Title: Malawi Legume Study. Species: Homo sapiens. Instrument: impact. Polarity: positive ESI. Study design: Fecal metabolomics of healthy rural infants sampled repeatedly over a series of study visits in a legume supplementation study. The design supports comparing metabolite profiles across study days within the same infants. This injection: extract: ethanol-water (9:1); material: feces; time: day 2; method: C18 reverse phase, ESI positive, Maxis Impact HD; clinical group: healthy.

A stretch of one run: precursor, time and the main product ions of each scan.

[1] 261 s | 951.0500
strong (>30%): 89.0577 133.0828 144.0760 177.1079 210.1118 221.1339 243.1440
medium (5-30%): 87.0414 102.0675 146.0904

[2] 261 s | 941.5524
strong (>30%): 89.0577 133.0826 177.1058 221.1362 357.2761
medium (5-30%): 87.0421 102.0657 175.0951 243.1465 617.3653

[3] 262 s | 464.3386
strong (>30%): 464.3387
medium (5-30%): 89.0568 124.0823 133.0833 168.1086 177.1084 279.2253 284.1541 391.2958 408.3206

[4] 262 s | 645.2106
strong (>30%): 89.0575 102.0652 124.0783 133.0825 146.0903 177.1082
medium (5-30%): 87.0417 155.0956 199.1218 221.1342

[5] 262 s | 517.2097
strong (>30%): 80.0513 89.0573 133.0827 142.9346 146.0919 155.0993 177.1064 517.2104
medium (5-30%): 144.0741 188.0963

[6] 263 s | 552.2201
strong (>30%): 80.0527 89.0579 102.0654 124.0786 133.0835 146.0921 168.1034 177.1090 529.2035
medium (5-30%): 199.1228

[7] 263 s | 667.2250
strong (>30%): 89.0575 102.0658 124.0782 133.0831 146.0911 177.1091
medium (5-30%): 87.0420 155.0954 168.1041 221.1347

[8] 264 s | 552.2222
strong (>30%): 80.0535 89.0583 102.0659 124.0776 133.0841 146.0922 177.1093 413.2335 529.2073
medium (5-30%): 511.2008

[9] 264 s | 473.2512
strong (>30%): 357.2754
medium (5-30%): 121.1028 124.0764 133.0851 161.1302 175.1501 358.2860 359.2744 375.2825 439.0612

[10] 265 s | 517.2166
strong (>30%): 80.0541 89.0577 102.0663 124.0797 133.0841 142.9374 177.1125 517.2112
medium (5-30%): 87.0424 221.1373

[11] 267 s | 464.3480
strong (>30%): 461.3223 464.3446
medium (5-30%): 162.0694 168.1127 322.9906 355.1357 391.2903 421.2421 462.3253
weak (<5%): 410.7310

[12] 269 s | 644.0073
strong (>30%): 87.0443 89.0580 133.0854 177.1118 188.1023 199.1267 644.0112
medium (5-30%): 134.0999 146.0927 641.0200

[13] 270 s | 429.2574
strong (>30%): 429.2629
medium (5-30%): 176.0765 227.1297 299.1406 343.0450 355.2172 366.1391 390.0324 404.3569 407.7157

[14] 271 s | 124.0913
strong (>30%): 82.9420 107.0711

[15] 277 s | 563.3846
strong (>30%): 563.3770
medium (5-30%): 133.0804 168.1070 221.1332 477.3500 561.2687
weak (<5%): 124.0820 163.0812 177.1116 238.0620

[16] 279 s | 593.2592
strong (>30%): 180.1004 301.1557 303.1713
medium (5-30%): 181.1063 302.1568 343.1703 344.1715 468.2471 573.2827 590.9894

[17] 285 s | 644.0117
strong (>30%): 644.0139
medium (5-30%): 89.0598 133.0879 168.1100 270.0214 344.3788 386.1414 456.1662 602.0190 606.9640

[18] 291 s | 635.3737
strong (>30%): 459.3490 635.3753
medium (5-30%): 87.0421 133.0855 166.0958 220.0588 231.9822 256.9780 274.9846 313.2063

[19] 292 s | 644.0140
strong (>30%): 644.0106
medium (5-30%): 133.0710 168.1076 221.1337 254.1414 312.8761 469.0070 579.0429 635.0202 635.1575

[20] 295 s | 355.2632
strong (>30%): 355.2670
medium (5-30%): 145.0990 147.1215 175.1492 223.1479 241.1423 313.1699 319.2438 337.1997 337.2467

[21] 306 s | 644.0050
strong (>30%): 644.0082
medium (5-30%): 87.0395 89.0603 133.0859 168.1028 267.9310 278.1205 587.2804 595.0995 641.3065

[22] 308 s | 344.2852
strong (>30%): 344.2802
medium (5-30%): 85.0290 98.1054 101.9539 163.0750 170.9949 195.1331 243.0303 302.0266 325.2544

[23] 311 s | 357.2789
strong (>30%): 357.2802
medium (5-30%): 85.0275 95.0824 133.1004 135.1140 159.1165 161.1317 173.1385 175.1447 181.1237

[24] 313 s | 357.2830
strong (>30%): 357.2791
medium (5-30%): 85.0261 107.0850 135.1167 149.1325 161.1306 175.1491 195.1385 275.2014 355.2740

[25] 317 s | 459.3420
strong (>30%): 459.3427
medium (5-30%): 99.0672 105.0344 122.0921 156.0290 310.1750 395.6815 419.1978 444.3366 457.3302

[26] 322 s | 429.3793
strong (>30%): 165.0905
medium (5-30%): 93.0691 149.1337 188.0148 205.0115 232.0523 286.2555 327.7530 363.0284 373.0289

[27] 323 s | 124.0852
strong (>30%): 124.0861
weak (<5%): 84.9584 105.0493

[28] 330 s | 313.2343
strong (>30%): 149.0580 313.2331
medium (5-30%): 107.0878 176.0356 187.1110 192.9633 202.1041 222.9557 291.0208 295.2442

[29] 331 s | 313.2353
strong (>30%): 313.2334
medium (5-30%): 105.0312 140.9656 149.0601 241.9986 293.2158
weak (<5%): 123.0815 195.0291 230.1390 241.1122

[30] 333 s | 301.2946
strong (>30%): 282.2793
medium (5-30%): 100.0748 252.2697 283.2805
weak (<5%): 135.1227
